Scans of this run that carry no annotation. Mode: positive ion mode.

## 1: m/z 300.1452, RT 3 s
strong (>30%): 258.8700 282.3113 283.1393
medium (5-30%): 106.1461 122.9913 169.9952 200.0588 215.0283 223.2439 242.2835 254.1821 265.2050 268.3370 283.8087

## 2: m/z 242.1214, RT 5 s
strong (>30%): 224.1395 225.1000
medium (5-30%): 81.0408 110.8987 140.1073 155.1385 182.0805 183.0893 196.1660 200.9357 205.1502 209.0845 214.1846 223.1189

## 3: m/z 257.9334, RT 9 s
strong (>30%): 239.2823 240.1369 240.9497
medium (5-30%): 106.0407 154.1058 156.1083 170.1336 174.1303 196.1343 198.2108 215.0340 217.2065 222.1183 230.1028

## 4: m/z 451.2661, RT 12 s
strong (>30%): 125.1227 305.9946 391.0974 392.7465 429.1360 433.2732 434.4529
medium (5-30%): 180.9996 199.7675 284.9451 303.2511 366.0956 423.7835 442.2772

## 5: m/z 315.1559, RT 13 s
strong (>30%): 297.1059
medium (5-30%): 100.9683 177.1063 195.1147 221.1013 240.2590 251.2137 254.2778 255.2355 256.2155 257.1152 269.2442 273.1847 287.2821

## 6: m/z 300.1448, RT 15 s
strong (>30%): 282.2777 283.1545
medium (5-30%): 113.9971 122.9318 181.1623 212.0899 239.8477 240.8358 242.0595 253.8404 264.0547
weak (<5%): 169.2030 243.2830

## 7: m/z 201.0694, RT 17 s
strong (>30%): 88.0632 113.9863 145.0920 160.0267 182.9310 184.0131
medium (5-30%): 101.0641 137.1248 141.1223 159.1276 164.9107
weak (<5%): 139.9680

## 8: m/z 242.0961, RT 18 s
strong (>30%): 224.2565 225.1562
medium (5-30%): 107.9347 151.1547 155.1106 158.2051 182.1671 184.1052 198.0743 200.0109 200.9859 206.1139 209.2172 214.2570

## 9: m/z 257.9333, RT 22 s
strong (>30%): 240.1077 241.1942
medium (5-30%): 135.0476 138.0194 155.1788 196.9411 230.2163 239.1688
weak (<5%): 127.1202 154.0667 169.1299

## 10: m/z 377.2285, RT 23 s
strong (>30%): 256.8922 260.8625 278.8515 292.8730 296.8642 340.8249
medium (5-30%): 99.9058 108.1096 128.9529 144.0619 174.1722 217.2093 316.8176 334.8156

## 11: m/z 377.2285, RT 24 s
strong (>30%): 316.9262 319.1472 358.8130
medium (5-30%): 211.1647 219.2028 221.1187 243.1801 249.1022 278.7984 280.9622 291.9395 314.1183 341.2809 368.2568

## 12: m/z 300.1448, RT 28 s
strong (>30%): 282.1969 283.1523
medium (5-30%): 80.9099 100.0549 124.0259 168.9655 180.9237 230.1949 240.0952 241.1279 242.2906 258.0985 259.1288 281.2648

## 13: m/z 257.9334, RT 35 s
strong (>30%): 240.2034 241.1270
medium (5-30%): 122.9966 151.0296 156.2053 170.0372 183.1517 186.1727 197.2034 200.1704 214.1906 223.0228 229.2513 239.1652

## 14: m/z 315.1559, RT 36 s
strong (>30%): 254.7494 257.0961 297.0584
medium (5-30%): 96.9351 156.9949 181.9143 191.0399 215.0641 241.2512 244.7663 269.2161 272.0098 283.1396 297.7049

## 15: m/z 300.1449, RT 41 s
strong (>30%): 268.1074 282.2377 283.2144
medium (5-30%): 114.1457 168.0050 193.9625 198.1365 212.0185 213.0710 225.2017 227.8256 240.1465 254.2141 258.1557

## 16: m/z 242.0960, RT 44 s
strong (>30%): 242.0964
weak (<5%): 106.0650 196.0803 201.0695 214.0893

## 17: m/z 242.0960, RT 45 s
strong (>30%): 182.1857 224.1085 225.1378
medium (5-30%): 97.0307 122.0699 124.9639 183.2303 183.9994 198.2498 201.1227 206.0151 214.1912 215.1940 223.1266

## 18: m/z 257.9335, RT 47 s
strong (>30%): 240.1683 241.2211
medium (5-30%): 104.1315 125.0975 149.1828 156.1612 179.1774 198.0975 198.9546 204.2204 222.1215 222.9382 232.8818
weak (<5%): 195.2440

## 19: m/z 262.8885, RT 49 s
strong (>30%): 132.0443
medium (5-30%): 105.0858 164.9828 245.0729 246.0066

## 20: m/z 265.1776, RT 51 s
strong (>30%): 206.0427
medium (5-30%): 207.0203 247.1994

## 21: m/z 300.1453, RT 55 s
strong (>30%): 282.3174 283.1191
medium (5-30%): 114.1286 123.0893 158.0309 168.1220 194.1328 212.0789 226.0282 227.9474 240.1789 240.9024 241.9075 244.0663

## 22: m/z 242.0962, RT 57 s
strong (>30%): 242.0962
weak (<5%): 106.0647

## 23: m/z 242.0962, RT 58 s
strong (>30%): 182.0351 214.2611 224.1540 225.0888
medium (5-30%): 111.0418 155.0248 168.0741 171.1658 184.1132 193.8357 195.2141 199.0709 200.1086 221.1735

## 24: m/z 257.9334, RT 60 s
strong (>30%): 239.2968 240.2462 241.1721
medium (5-30%): 156.0840 173.1614 197.1834 198.0477 210.0176 215.2425 216.0544 222.9351 224.9380 226.1296 229.2418

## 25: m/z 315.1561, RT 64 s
strong (>30%): 255.0403 256.9771 269.2381 297.1539 301.1281
medium (5-30%): 108.8572 123.0712 166.0130 187.1854 212.0336 241.1339 272.2541 298.1746 307.0312

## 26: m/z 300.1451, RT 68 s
strong (>30%): 282.3290 283.1364
medium (5-30%): 137.0913 141.0899 168.1619 170.0896 212.0356 240.0911 240.9651 242.0712 255.9092 265.2728 268.1243 281.1638

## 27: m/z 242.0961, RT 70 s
strong (>30%): 242.0964
weak (<5%): 106.0647

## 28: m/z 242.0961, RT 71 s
strong (>30%): 182.0565 183.0093 214.2476 222.9945 224.0946 225.0902
medium (5-30%): 123.0303 142.0506 172.1492 180.9139 185.9915 189.1710 198.0606 220.9885

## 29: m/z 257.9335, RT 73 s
strong (>30%): 170.0464 239.3004 241.0085
medium (5-30%): 104.1289 144.0827 159.0614 171.0310 196.1042 197.8239 214.0943 215.0644 217.0334 223.1482 226.2644

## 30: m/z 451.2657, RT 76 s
strong (>30%): 353.0339 367.0152 391.2461 392.9357 433.3246
medium (5-30%): 145.0019 252.2088 337.1524 365.8886 373.3706 374.2319 392.0699 408.1945 428.0553

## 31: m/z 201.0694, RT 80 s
strong (>30%): 113.0566 159.1664 160.0229 171.2002 183.1499
medium (5-30%): 95.0893 99.9773 138.9459 141.9773

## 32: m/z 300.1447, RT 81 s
strong (>30%): 282.1302 283.1593
medium (5-30%): 108.9889 127.0323 167.9759 169.0237 212.2006 216.0661 226.1146 228.1835 240.2263 240.9698 265.0325 268.1010

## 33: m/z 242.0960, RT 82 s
strong (>30%): 242.0963
weak (<5%): 106.0648 171.1124 201.0695 224.0858

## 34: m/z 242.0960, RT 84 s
strong (>30%): 111.1050 155.0450 184.0700 197.2061 210.0848 224.2392 225.2001
medium (5-30%): 156.9901 180.9990 183.0040 191.1152 196.0782 199.9257 223.1694

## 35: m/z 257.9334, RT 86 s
strong (>30%): 222.9590 240.1003 241.0117
medium (5-30%): 106.1099 156.0390 157.9503 168.9407 170.1803 194.0029 216.1855 217.0975 226.1359 229.2195 238.7907

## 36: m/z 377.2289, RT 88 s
strong (>30%): 260.8627 278.8513 296.8636 340.8301
medium (5-30%): 101.8740 144.0636 157.9272 256.8923 274.8913 292.8765 315.6921 316.8186 334.8313 358.8358

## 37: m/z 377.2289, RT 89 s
strong (>30%): 316.8237 358.9407
medium (5-30%): 113.0296 226.0038 247.0350 257.0095 263.0469 278.8349 282.9709 289.2132 315.1684 318.2818 336.0479 360.3648

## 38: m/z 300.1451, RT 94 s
strong (>30%): 282.0057 283.1838
medium (5-30%): 196.1238 201.1407 240.2029 241.1190
weak (<5%): 109.0378 128.1154 164.9373 208.1801 258.0243

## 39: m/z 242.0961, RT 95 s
strong (>30%): 242.0962
weak (<5%): 106.0647 201.0690

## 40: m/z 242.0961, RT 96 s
strong (>30%): 182.0844 199.9549 224.1689 225.1204
medium (5-30%): 109.0861 137.0042 137.9418 142.0951 152.2008 155.1168 183.0726 200.9213 206.0420 214.1687

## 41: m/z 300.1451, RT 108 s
strong (>30%): 282.1867 283.1451
medium (5-30%): 107.1403 123.9678 200.1461 208.1047 209.0188 211.9485 254.1176 291.7678
weak (<5%): 114.0231 141.9344 165.0973 244.1299

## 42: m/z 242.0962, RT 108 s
strong (>30%): 242.0964
weak (<5%): 106.0650 171.1134 196.0796 201.0695

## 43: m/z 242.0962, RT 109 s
strong (>30%): 224.0885
medium (5-30%): 81.0688 100.9988 102.1403 156.0293 169.2068 183.0777 196.1718 200.0599 200.9066 225.0829
weak (<5%): 140.0833 154.1832 206.1697

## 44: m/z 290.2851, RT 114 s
strong (>30%): 273.0442
medium (5-30%): 152.0327 169.0157 227.2614 228.2069 230.0323 231.1662 232.1431 248.1863 249.1180 262.1735 272.3170
weak (<5%): 127.0050 218.1509

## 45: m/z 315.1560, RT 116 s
strong (>30%): 184.1103 187.1333 240.2575 254.7720 255.9726 256.9719 269.2397 297.1748 298.0143
medium (5-30%): 97.0990 109.0925 226.8334 230.1128 242.8483

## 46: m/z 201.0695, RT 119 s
strong (>30%): 160.0855 169.0807 183.1967
medium (5-30%): 113.9003 140.9825 141.9160 159.1227 182.0682
weak (<5%): 121.1308

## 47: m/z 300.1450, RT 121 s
strong (>30%): 282.1144 283.0746
medium (5-30%): 114.0172 168.0286 199.1650 212.1475 238.8609 240.0885 241.0596 254.2443 258.0910 265.0018 268.3145 284.7849

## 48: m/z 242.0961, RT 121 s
strong (>30%): 242.0963
weak (<5%): 106.0646 201.0689

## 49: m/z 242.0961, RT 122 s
strong (>30%): 224.0960
medium (5-30%): 73.9218 166.1027 181.9936 183.1124 184.1383 200.1089 207.2657 214.2039 225.2065
weak (<5%): 81.0594 101.0094 138.9963 155.1588

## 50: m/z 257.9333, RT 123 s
strong (>30%): 98.9751 186.0582 214.9551 240.1993 257.9328
medium (5-30%): 142.1591 156.1760

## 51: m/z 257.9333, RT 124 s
strong (>30%): 240.1699 241.1609
medium (5-30%): 121.1029 140.0374 142.0434 143.9597 147.0841 164.9354 169.9754 175.0169 193.1546 198.0775 216.1845 229.2119

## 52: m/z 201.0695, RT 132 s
strong (>30%): 88.0511
medium (5-30%): 140.9660 157.9460 159.9231 183.0713 184.0554
weak (<5%): 141.8512 169.2061

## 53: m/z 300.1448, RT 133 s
strong (>30%): 264.2085 282.2637 283.2185
medium (5-30%): 110.1012 140.1646 154.1062 212.1340 212.9597 224.0347 234.0016 242.2096 255.2091 257.9044 265.1335

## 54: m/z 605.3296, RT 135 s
strong (>30%): 587.3138 588.2712
medium (5-30%): 383.3379 453.6666 485.1570 507.0965 529.3883 547.1222 561.3003 569.2560 570.2798 573.0445 586.5605 596.4987

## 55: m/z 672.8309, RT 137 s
strong (>30%): 587.3083 611.1873 614.3791 627.4942 655.7243
medium (5-30%): 329.1997 372.1010 468.9884 544.2451 586.2875 612.2833 629.7805 654.2976 664.4033

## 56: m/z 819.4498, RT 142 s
strong (>30%): 401.0737 743.4485 784.3893
medium (5-30%): 177.1024 255.0727 522.0162 583.4346 597.2177 607.3488 621.4116 688.3047 699.4502 761.4429 802.3304

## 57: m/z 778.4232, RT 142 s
strong (>30%): 743.2779
medium (5-30%): 401.1459 557.2087 615.2651 761.2599
weak (<5%): 187.0264 429.1819 529.2099

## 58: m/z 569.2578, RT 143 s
strong (>30%): 383.1578 423.1696
medium (5-30%): 384.1789 424.1892 441.1536 560.0272
weak (<5%): 511.1873 551.1880

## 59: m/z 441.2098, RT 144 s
strong (>30%): 215.1125 255.0884 295.1219 383.1790 423.1380
medium (5-30%): 193.1213 227.2457 313.3323 343.2365 353.1021 354.1118 380.8453 398.3096 424.2283

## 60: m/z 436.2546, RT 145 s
strong (>30%): 401.2174 419.1392
medium (5-30%): 321.1015 373.1991
weak (<5%): 427.7152

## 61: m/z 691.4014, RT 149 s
strong (>30%): 558.4595 615.3851 656.4630 673.3949 674.2357
medium (5-30%): 271.0784 298.7763 314.7995 387.3694 482.0257 487.4777 557.2377 633.2709 661.2607

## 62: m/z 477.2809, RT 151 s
strong (>30%): 133.0860
medium (5-30%): 134.0891 139.8521 177.1124 215.1282 241.0075

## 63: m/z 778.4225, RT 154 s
strong (>30%): 743.2560 761.2170
medium (5-30%): 401.1119 529.1455 557.1979 615.2587
weak (<5%): 187.0834 429.1584

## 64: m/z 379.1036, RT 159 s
strong (>30%): 195.0415 321.0503
medium (5-30%): 90.0328 128.9549 189.2131 238.8026 293.9326

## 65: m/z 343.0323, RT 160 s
strong (>30%): 215.0751 255.2337 260.9438 325.1681
medium (5-30%): 123.0451 137.0041 181.1378 197.1333 211.0901 213.1786 256.9319 269.2354 286.1571 326.2313

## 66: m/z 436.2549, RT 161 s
strong (>30%): 436.2608
medium (5-30%): 128.9538

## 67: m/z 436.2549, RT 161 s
strong (>30%): 401.0923 419.1346 428.3096
medium (5-30%): 279.1500 322.1667 353.9637 355.0515 368.9907 376.0646 391.9544 417.1543 418.1685 423.0615 426.2854

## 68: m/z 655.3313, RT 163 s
strong (>30%): 383.0818 469.1768 509.2075
medium (5-30%): 423.1253 491.1847 597.2482 637.2423 638.3286
weak (<5%): 470.1858 572.9905 621.0689

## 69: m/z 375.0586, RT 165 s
strong (>30%): 128.9537 375.0588
medium (5-30%): 148.9977 227.0684 249.0503
weak (<5%): 127.0157 211.0708 219.0397 343.0320

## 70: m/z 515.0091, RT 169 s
strong (>30%): 104.9923 186.9957 268.9987

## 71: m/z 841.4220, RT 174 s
strong (>30%): 841.4097
medium (5-30%): 441.2142 481.2134 569.2969 597.2734 609.3447 655.3241 695.2661
weak (<5%): 469.3209 509.2171 637.3984 656.3657 806.4168 823.5076

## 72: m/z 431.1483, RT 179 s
strong (>30%): 280.0508 281.0321 282.0186
medium (5-30%): 193.0964 215.0929 263.9942 265.0781 283.0692 320.8792 376.2599 394.1783 412.2209 413.1885 414.2299

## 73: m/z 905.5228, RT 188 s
strong (>30%): 829.3151 870.4339
medium (5-30%): 429.1216 577.3868 688.8063 732.0930 784.2968 807.1826 815.1468 820.2141 833.5627 837.9493 866.9527 887.2849

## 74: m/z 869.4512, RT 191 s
strong (>30%): 469.1908 597.2819 637.2650 683.2830 723.3191 771.1104
medium (5-30%): 509.2369 510.4215 583.0242 684.3421 724.2999 784.7325 851.2385 852.4596

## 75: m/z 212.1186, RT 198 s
strong (>30%): 153.1128 194.2032
medium (5-30%): 88.1144 100.1336 109.9745 112.1021 127.0554 137.0799 148.0807 152.1172 179.9800 184.1840 195.1134
weak (<5%): 98.0638

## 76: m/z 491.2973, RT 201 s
strong (>30%): 142.9482 371.1627
medium (5-30%): 112.0755 164.9211 216.1246 223.2113 276.1443 357.1478 412.9482 428.7674 473.1046
weak (<5%): 94.0905 164.8412 353.4212

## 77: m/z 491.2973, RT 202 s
strong (>30%): 473.2525
medium (5-30%): 327.2923 371.0896 390.2666 393.3061 403.2891 403.9879 406.8241 417.2800 431.1715 449.1007 455.3266 459.2572 474.2293

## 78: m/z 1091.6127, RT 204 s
strong (>30%): 493.4883 829.4614 849.7196 910.3215 1006.9693 1008.2028 1015.5193 1031.2747 1047.0220 1073.1403
medium (5-30%): 753.8404 840.0289 960.9968 1031.9833

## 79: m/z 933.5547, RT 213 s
strong (>30%): 549.2938 789.2488 835.4029 857.4852 874.0321 890.9431 903.3761 915.1918 916.2190
medium (5-30%): 429.0433 527.1324 557.1555 634.7720 873.0659

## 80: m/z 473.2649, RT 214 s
strong (>30%): 413.0619 415.2808 455.2878 456.2697
medium (5-30%): 122.9880 341.1703 343.1821 373.1893 375.1607 376.1827 414.3447 419.3275 427.4767 441.2744

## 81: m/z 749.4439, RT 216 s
strong (>30%): 629.0456 634.0005 651.1113 665.1056 673.2925 686.0938 691.2559 730.9225 731.9742 732.5745
medium (5-30%): 663.9443 706.9717 713.4337 714.5052

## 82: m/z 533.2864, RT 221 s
strong (>30%): 469.1461 501.2474
medium (5-30%): 435.2162 443.0464 472.8788 475.1167 488.8195 515.2806 516.2997 517.6694 524.8155
weak (<5%): 395.1865 470.2631 497.3211

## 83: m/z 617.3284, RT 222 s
strong (>30%): 519.1686 557.1589 582.5106 599.4270 600.2955
medium (5-30%): 291.1764 313.2710 357.1110 494.3369 532.8800 590.5459 596.1006 598.7775 608.5182

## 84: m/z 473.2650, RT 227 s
strong (>30%): 454.4558 455.2409
medium (5-30%): 198.8211 324.4033 337.1766 385.2299 412.9863 414.3653 415.1669 417.1789 429.1689 437.2950 456.2140 463.3996

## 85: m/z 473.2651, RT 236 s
strong (>30%): 385.0466 415.2850 437.2249 454.2302 455.2894
medium (5-30%): 199.0269 341.3472 353.1988 375.0276 409.7961 413.0866 419.1223 429.4749 463.7616

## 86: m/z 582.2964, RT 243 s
strong (>30%): 195.0421 439.1288 495.1917
medium (5-30%): 369.1828
weak (<5%): 313.1202

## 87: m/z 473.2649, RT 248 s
strong (>30%): 128.9719 287.1986 374.8403 415.1589 417.3659 454.3327 455.2573
medium (5-30%): 233.2568 259.1971 313.3750 391.0963 413.4344 441.9940 464.8065

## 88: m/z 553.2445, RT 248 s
strong (>30%): 439.1278 495.1913
medium (5-30%): 115.8972 140.8397 182.1238 195.0417 208.2321 226.9118 250.2353 258.7381 301.1805 368.1461 493.0714 532.2701

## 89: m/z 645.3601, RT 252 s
strong (>30%): 361.4191 511.1487 559.7853 573.1060 585.0737 587.3770 609.1338 623.1501 627.1826 628.3840
medium (5-30%): 409.3016 489.9732 547.0088 565.1077

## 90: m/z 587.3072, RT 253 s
strong (>30%): 186.9981 401.1117 441.1338 529.1723
medium (5-30%): 168.9600 215.0255 227.0179 255.0681 373.1007 501.1194 528.1624 569.1841

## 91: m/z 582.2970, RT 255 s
strong (>30%): 195.0421 439.1287 495.1913
medium (5-30%): 369.1829
weak (<5%): 165.0317 313.1202

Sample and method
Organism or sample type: Homo sapiens
Acquired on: LTQ Velos ETD
Method: LC-MS/MS lipidomics positive mode
Material: blood plasma
Clinical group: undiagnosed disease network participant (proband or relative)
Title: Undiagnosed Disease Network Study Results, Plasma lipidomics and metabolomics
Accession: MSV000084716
